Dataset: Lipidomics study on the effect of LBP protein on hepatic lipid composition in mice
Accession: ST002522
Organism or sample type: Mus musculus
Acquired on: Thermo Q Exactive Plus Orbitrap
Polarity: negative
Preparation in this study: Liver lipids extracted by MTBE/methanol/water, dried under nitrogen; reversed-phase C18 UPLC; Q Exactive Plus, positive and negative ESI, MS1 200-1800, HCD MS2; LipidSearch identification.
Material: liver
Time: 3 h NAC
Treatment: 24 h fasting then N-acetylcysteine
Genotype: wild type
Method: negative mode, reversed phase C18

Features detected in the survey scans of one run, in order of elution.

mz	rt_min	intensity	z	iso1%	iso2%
291.041	10.53	8.4e4	-	-	-
704.524	10.55	2.1e5	-	-	-
762.545	10.55	1.8e5	-	-	-
1124.732	10.55	1.1e5	-	-	-
1547.123	10.55	7.3e4	-	-	-
239.129	10.55	6.4e4	-	-	-
860.543	10.58	1.2e6	1	57	16
810.599	10.58	5.2e5	1	57	-
912.595	10.58	3.3e5	1	54	-
1537.108	10.58	1.7e5	-	-	-
1593.169	10.58	1.4e5	-	-	-
211.152	10.58	1.3e5	-	-	-
674.514	10.60	5.8e5	1	35	-
1562.121	10.60	3.0e5	1	65	-
626.537	10.60	2.3e5	-	-	-
1560.098	10.60	1.9e5	1	74	-
1630.180	10.60	1.8e5	-	-	-
932.640	10.60	1.6e5	1	73	-
295.228	10.60	1.4e5	-	-	-
1604.161	10.60	1.2e5	-	-	-
1482.903	10.60	1.1e5	1	78	-
846.566	10.60	8.6e4	-	-	-
225.113	10.60	8.2e4	-	-	-
906.624	10.62	8.8e5	1	53	-
950.611	10.62	5.5e5	1	68	-
746.549	10.62	4.3e5	1	54	-
1606.177	10.62	2.9e5	-	-	-
220.656	10.62	2.3e5	-	-	-
1539.122	10.62	2.0e5	-	-	-
822.603	10.62	1.5e5	-	-	-
220.907	10.62	1.3e5	-	-	-
1580.161	10.62	1.2e5	-	-	-
220.662	10.62	1.1e5	-	-	-
223.134	10.62	9.6e4	-	-	-
216.007	10.62	8.7e4	-	-	-
746.514	10.62	7.3e4	-	-	-
223.097	10.62	6.1e4	-	-	-
892.644	10.64	3.6e5	1	50	-
301.227	10.64	1.9e5	-	-	-
207.066	10.64	7.2e4	-	-	-
622.542	10.66	9.5e5	1	36	-
1520.105	10.66	3.9e5	1	98	-
926.612	10.66	2.4e5	-	-	-
1589.169	10.66	1.9e5	-	-	-
301.166	10.66	1.2e5	-	-	-
1456.887	10.66	1.2e5	-	-	-
229.025	10.66	7.8e4	-	-	-
521.494	10.66	7.2e4	-	-	-
221.154	10.66	6.8e4	-	-	-
786.610	10.69	5.5e5	1	62	-
937.478	10.69	2.4e5	1	62	-
1544.104	10.69	2.1e5	1	77	-
1518.089	10.69	2.0e5	1	95	-
390.870	10.69	1.5e5	-	-	-
755.563	10.69	1.5e5	-	-	-
1525.085	10.69	1.3e5	-	-	-
886.516	10.69	1.3e5	-	-	-
232.931	10.69	1.1e5	-	-	-
285.207	10.69	1.0e5	-	-	-
1495.093	10.69	9.7e4	-	-	-
850.470	10.71	5.6e5	1	62	-
908.639	10.71	5.0e5	-	-	-
791.633	10.71	3.3e5	1	55	-
844.550	10.71	3.0e5	1	52	-
1529.121	10.71	2.2e5	1	60	-
1534.111	10.71	1.7e5	-	-	-
1209.735	10.71	1.1e5	1	89	-
848.545	10.73	3.4e5	1	55	-
808.506	10.73	8.4e4	-	-	-
676.528	10.75	1.8e5	-	-	-
1538.147	10.75	1.6e5	-	-	-
864.614	10.75	8.1e4	-	-	-
201.648	10.78	7.8e5	-	-	-
1568.183	10.78	6.5e5	1	102	-
746.572	10.78	4.6e5	1	67	-
773.610	10.78	3.6e5	1	54	-
201.654	10.78	3.4e5	-	-	-
1512.136	10.78	3.4e5	1	94	64
796.563	10.78	3.1e5	1	44	-
820.585	10.78	2.2e5	-	-	-
201.905	10.78	1.6e5	-	-	-
201.899	10.80	3.7e5	-	-	-
988.695	10.80	3.6e5	-	-	-
705.513	10.80	3.1e5	-	-	-
800.556	10.80	2.1e5	-	-	-
897.633	10.80	2.0e5	-	-	-
1159.720	10.80	1.4e5	-	-	-
887.559	10.80	7.8e4	-	-	-
962.681	10.82	1.2e6	1	58	-
702.545	10.82	1.1e6	1	39	-
1594.197	10.82	6.0e5	1	84	49
1566.225	10.82	2.6e5	-	-	-
1539.155	10.82	1.7e5	-	-	-
894.621	10.82	1.2e5	-	-	-
868.647	10.82	1.1e5	-	-	-
227.128	10.82	8.6e4	-	-	-
871.619	10.85	7.9e5	1	48	-
1591.238	10.85	6.7e5	1	113	60
743.605	10.85	6.0e5	-	-	-
200.907	10.85	3.8e5	-	-	-
870.623	10.85	2.7e5	-	-	-
1554.146	10.85	1.2e5	1	95	87
717.526	10.85	1.0e5	-	-	-
1540.168	10.87	3.0e5	-	-	-
849.598	10.87	2.2e5	-	-	-
916.572	10.87	1.4e5	-	-	-
228.160	10.87	9.0e4	-	-	-
772.586	10.89	1.1e6	1	38	-
208.403	10.89	8.7e5	-	-	-
208.158	10.89	7.0e5	2	15	-
833.704	10.89	4.6e5	-	-	-
822.581	10.89	4.1e5	1	61	40
208.409	10.89	3.7e5	-	-	-
833.686	10.89	2.7e5	-	-	-
206.972	10.89	1.6e5	-	-	-
834.047	10.89	1.2e5	-	-	-
1582.179	10.91	1.0e6	1	98	54
598.543	10.91	8.0e5	1	34	-
908.640	10.91	7.4e5	1	60	25
1643.270	10.94	9.6e5	1	94	49
818.571	10.94	9.2e5	1	52	-
862.558	10.94	9.1e5	1	51	15
795.641	10.94	7.9e5	1	34	-
1014.712	10.94	7.3e5	1	36	-
213.915	10.94	6.9e5	2	15	-
1605.231	10.94	6.3e5	1	112	47
861.672	10.94	4.4e5	1	53	-
214.166	10.94	3.8e5	-	-	-
614.519	10.94	3.0e5	-	-	-
973.670	10.94	2.8e5	-	-	-
213.922	10.94	2.6e5	-	-	-
211.134	10.94	1.1e5	-	-	-
1666.322	10.96	2.7e5	1	122	-
845.632	10.96	2.6e5	-	-	-
771.565	10.96	1.2e5	-	-	-
847.657	10.98	1.8e5	-	-	-
722.550	11.00	4.1e5	1	56	-
842.627	11.00	2.4e5	1	48	-
968.583	11.00	1.3e5	-	-	-
926.611	11.03	5.3e5	1	50	-
897.633	11.03	2.3e5	-	-	-
214.656	11.03	1.6e5	-	-	-
820.586	11.05	6.7e5	1	56	-
637.506	11.05	3.6e5	-	-	-
916.644	11.05	3.6e5	1	69	-
680.514	11.07	1.1e6	-	-	-
652.554	11.07	5.4e5	-	-	-
708.615	11.07	5.4e5	-	-	-
764.520	11.07	5.0e5	-	-	-
636.536	11.07	4.8e5	-	-	-
1137.071	11.07	4.5e5	-	-	-
868.645	11.07	4.3e5	1	79	-
1360.113	11.07	4.0e5	1	101	-
1207.717	11.07	3.0e5	-	-	-
642.567	11.07	2.4e5	-	-	-
715.578	11.07	2.4e5	-	-	-
715.512	11.07	1.9e5	-	-	-
221.154	11.07	1.9e5	-	-	-
635.541	11.07	1.7e5	-	-	-
1176.087	11.10	9.1e5	-	-	-
884.639	11.10	8.1e5	1	49	-
709.458	11.10	7.8e5	1	37	-
610.272	11.10	6.3e5	-	-	-
790.577	11.10	4.5e5	1	42	-
858.719	11.10	4.1e5	1	41	-
1343.106	11.10	3.9e5	-	-	-
638.539	11.10	3.7e5	-	-	-
1332.082	11.10	3.5e5	1	115	-
696.577	11.10	3.1e5	-	-	-
654.567	11.10	3.1e5	-	-	-
773.607	11.10	2.5e5	-	-	-
830.692	11.10	2.2e5	-	-	-
215.128	11.10	2.2e5	-	-	-
640.555	11.10	2.0e5	-	-	-
584.525	11.10	1.8e5	-	-	-
242.176	11.10	1.1e5	-	-	-
271.192	11.10	1.0e5	-	-	-
786.529	11.12	5.4e5	-	-	-
301.222	11.12	5.3e5	-	-	-
1284.082	11.12	4.2e5	1	111	-
644.463	11.12	3.9e5	1	47	103
766.573	11.12	3.6e5	-	-	-
810.616	11.12	3.0e5	-	-	-
647.463	11.12	2.8e5	-	-	-
866.629	11.12	2.7e5	-	-	-
722.515	11.12	2.1e5	-	-	-
922.581	11.12	1.8e5	-	-	-
216.007	11.12	1.3e5	-	-	-
217.014	11.12	1.2e5	-	-	-
227.129	11.12	1.0e5	-	-	-
855.596	11.14	1.0e6	-	-	-
582.511	11.14	6.7e5	-	-	-
788.525	11.14	2.5e5	-	-	-
844.548	11.14	2.1e5	-	-	-
208.065	11.16	8.5e5	-	-	-
249.978	11.16	4.0e5	-	-	-
235.926	11.16	2.9e5	-	-	-
281.248	11.16	1.9e5	-	-	-
248.961	11.16	1.1e5	-	-	-
825.604	11.18	1.0e6	1	54	-
767.606	11.18	8.4e5	1	46	-
1310.099	11.18	7.2e5	1	82	35
717.441	11.18	6.0e5	1	60	-
760.564	11.18	2.1e5	-	-	-
1208.721	11.18	1.8e5	1	77	-
1211.751	11.18	1.8e5	-	-	-
765.526	11.18	1.6e5	-	-	-
857.609	11.18	1.6e5	-	-	-
808.593	11.18	1.4e5	-	-	-
898.580	11.18	1.4e5	-	-	-
299.919	11.18	9.8e4	-	-	-
880.530	11.21	5.0e5	1	59	-
1490.118	11.21	3.6e5	1	89	-
1512.098	11.21	1.5e5	1	98	-
828.518	11.21	1.5e5	1	72	-
858.528	11.21	1.4e5	-	-	-
1644.959	11.21	1.3e5	-	-	-
931.490	11.21	1.1e5	-	-	-
691.426	11.21	7.6e4	-	-	-
473.283	11.21	6.8e4	-	-	-
826.645	11.23	3.4e5	1	64	-
714.545	11.23	3.0e5	1	49	-
243.160	11.23	7.0e4	-	-	-
211.134	11.23	6.4e4	-	-	-
817.611	11.25	4.3e5	1	56	-
698.550	11.25	3.2e5	1	43	-
704.547	11.25	3.0e5	1	58	-
918.659	11.25	2.8e5	1	58	-
869.611	11.25	2.0e5	-	-	-
832.659	11.25	1.8e5	-	-	-
888.574	11.25	1.0e5	-	-	-
923.585	11.25	8.3e4	-	-	-
590.553	11.25	7.6e4	-	-	-
679.563	11.27	9.6e5	1	45	12
779.580	11.27	8.6e5	1	22	-
730.562	11.27	4.8e5	1	42	-
914.605	11.27	1.8e5	1	49	-
754.619	11.27	1.5e5	-	-	-
701.585	11.27	1.5e5	-	-	-
873.632	11.27	1.2e5	-	-	-
616.568	11.27	1.2e5	-	-	-
846.563	11.27	1.1e5	-	-	-
675.569	11.27	8.3e4	-	-	-
839.638	11.27	7.0e4	-	-	-
291.041	11.27	6.8e4	-	-	-
868.646	11.30	7.6e5	-	-	-
960.632	11.30	1.3e5	1	60	-
239.129	11.30	6.6e4	-	-	-
231.931	11.32	1.1e6	-	-	-
906.635	11.32	3.1e5	1	57	-
1550.892	11.32	1.9e5	1	77	-
232.931	11.32	9.8e4	-	-	-
842.629	11.34	1.0e6	-	-	-
869.648	11.34	7.6e5	1	49	14
920.645	11.34	5.2e5	1	52	19
838.560	11.34	3.7e5	1	53	-
1127.733	11.34	2.6e5	1	73	-
943.654	11.34	2.1e5	-	-	-
1466.910	11.34	1.7e5	1	86	38
862.631	11.34	1.6e5	1	67	-
1164.286	11.34	1.6e5	-	-	-
1002.711	11.34	1.3e5	-	-	-
658.498	11.34	7.8e4	-	-	-
936.633	11.34	6.9e4	-	-	-
820.610	11.37	9.4e5	1	50	-
678.561	11.37	9.1e5	-	-	-
911.652	11.37	9.0e5	1	51	17
705.579	11.37	8.1e5	1	44	-
756.577	11.37	7.5e5	1	47	11
1034.738	11.37	4.4e5	1	69	22
783.636	11.37	2.2e5	1	58	-
979.637	11.37	1.7e5	1	46	-
210.915	11.37	1.7e5	-	-	-
925.664	11.37	1.5e5	-	-	-
755.579	11.37	1.5e5	-	-	-
211.166	11.37	9.3e4	-	-	-
642.585	11.37	8.7e4	-	-	-
257.939	11.37	7.5e4	-	-	-
210.921	11.37	6.3e4	-	-	-
976.696	11.39	4.0e5	1	57	-
826.642	11.39	3.4e5	1	48	13
944.675	11.39	1.6e5	-	-	-
736.565	11.39	1.0e5	-	-	-
229.025	11.39	6.9e4	-	-	-
885.633	11.41	8.8e5	1	45	17
1008.722	11.41	2.2e5	-	-	-
757.624	11.41	2.1e5	1	57	-
917.658	11.41	1.9e5	-	-	-
733.544	11.41	1.7e5	1	48	-
953.620	11.41	1.6e5	-	-	-
204.411	11.41	1.5e5	-	-	-
896.579	11.41	1.5e5	-	-	-
204.417	11.41	7.3e4	-	-	-
204.662	11.41	7.0e4	-	-	-
766.575	11.44	2.5e5	1	45	-
362.875	11.44	2.1e5	-	-	-
1279.825	11.44	2.0e5	1	73	-
1575.221	11.44	9.4e4	-	-	-
261.134	11.44	7.0e4	-	-	-
209.118	11.44	6.1e4	-	-	-
1263.831	11.46	6.3e5	1	70	29
884.639	11.46	4.9e5	-	-	-
200.644	11.46	3.1e5	-	-	-
938.553	11.46	2.3e5	1	64	-
1582.155	11.46	1.9e5	1	106	54
200.895	11.46	1.8e5	-	-	-
200.650	11.46	1.3e5	-	-	-
860.535	11.46	7.4e4	-	-	-
200.901	11.46	6.9e4	-	-	-
932.536	11.46	6.9e4	-	-	-
902.512	11.46	6.6e4	-	-	-
624.558	11.48	6.5e5	1	35	-
869.679	11.48	5.4e5	1	50	17
801.641	11.48	5.2e5	-	-	-
890.639	11.48	4.4e5	1	51	-
808.586	11.48	3.6e5	1	53	-
1346.134	11.48	2.6e5	1	89	-
1371.137	11.48	1.9e5	-	-	-
729.553	11.48	1.8e5	-	-	-
740.562	11.48	1.7e5	1	31	-
1219.805	11.48	1.7e5	1	95	45
887.556	11.48	9.4e4	-	-	-
1161.735	11.48	9.4e4	-	-	-
896.639	11.48	9.0e4	1	63	-
732.553	11.48	8.1e4	-	-	-
243.196	11.48	7.4e4	-	-	-
908.535	11.48	7.4e4	-	-	-
1578.239	11.48	6.5e4	-	-	-
271.191	11.48	6.0e4	-	-	-
566.552	11.51	5.1e5	1	44	-
609.558	11.51	3.7e5	-	-	-
914.553	11.51	2.8e5	1	50	-
873.674	11.51	2.2e5	1	80	-
301.220	11.51	1.2e5	-	-	-
694.465	11.51	1.1e5	-	-	-
648.477	11.51	1.0e5	-	-	-
978.642	11.51	7.1e4	-	-	-
241.181	11.51	6.6e4	-	-	-
651.568	11.53	6.3e5	1	45	-
847.660	11.53	5.2e5	1	48	-
860.600	11.53	3.3e5	1	41	-
943.674	11.53	1.1e5	-	-	-
860.736	11.53	8.8e4	-	-	-
341.270	11.53	7.1e4	-	-	-
1193.789	11.55	1.6e5	-	-	-
872.639	11.55	1.0e5	-	-	-
928.588	11.55	6.0e4	-	-	-
755.569	11.58	3.1e5	-	-	-
888.678	11.58	1.9e5	1	46	-
979.637	11.58	1.3e5	-	-	-
1195.782	11.58	1.1e5	-	-	-
757.544	11.60	1.1e6	1	40	-
708.615	11.60	9.0e5	1	49	-
894.660	11.60	5.8e5	1	51	-
1178.779	11.60	5.2e5	1	69	27
698.587	11.60	3.3e5	1	54	-
776.602	11.60	1.5e5	-	-	-
248.961	11.60	9.4e4	-	-	-
750.586	11.60	7.6e4	-	-	-
344.135	11.60	6.6e4	-	-	-
201.076	11.60	5.9e4	-	-	-
656.585	11.62	7.2e5	1	50	12
682.600	11.62	5.0e5	1	43	-
703.508	11.62	3.0e5	1	50	-
862.663	11.62	2.1e5	-	-	-
673.575	11.62	1.8e5	-	-	-
756.545	11.62	1.8e5	-	-	-
724.571	11.62	1.5e5	-	-	-
886.619	11.62	1.2e5	1	50	-
1103.734	11.62	9.6e4	1	64	-
832.512	11.62	8.2e4	1	63	-
1187.750	11.65	1.0e6	1	63	27
872.579	11.65	6.4e5	1	54	17
1152.763	11.65	6.0e5	1	67	24
695.527	11.65	2.5e5	1	36	-
638.575	11.65	2.2e5	1	43	-
936.631	11.65	2.1e5	1	57	-
646.555	11.65	2.0e5	1	38	25
940.567	11.65	1.8e5	1	44	-
712.566	11.65	1.4e5	1	56	-
960.671	11.65	1.3e5	1	66	-
201.148	11.65	9.3e4	-	-	-
1008.553	11.65	8.4e4	1	47	-
742.576	11.65	7.8e4	-	-	-
650.574	11.67	5.9e5	-	-	-
848.580	11.67	5.7e5	1	51	-
842.628	11.67	2.9e5	-	-	-
802.640	11.67	1.8e5	-	-	-
916.566	11.67	1.6e5	1	57	-
1484.921	11.67	1.3e5	1	72	-
718.565	11.67	1.3e5	-	-	-
762.600	11.67	1.1e5	1	48	-
984.554	11.67	7.0e4	-	-	-
1162.739	11.67	6.6e4	-	-	-
738.536	11.69	9.8e5	1	50	16
664.592	11.69	5.4e5	1	46	-
663.569	11.69	4.5e5	-	-	-
578.552	11.69	2.8e5	1	42	-
714.604	11.69	2.3e5	1	59	-
1209.732	11.69	1.4e5	1	68	-
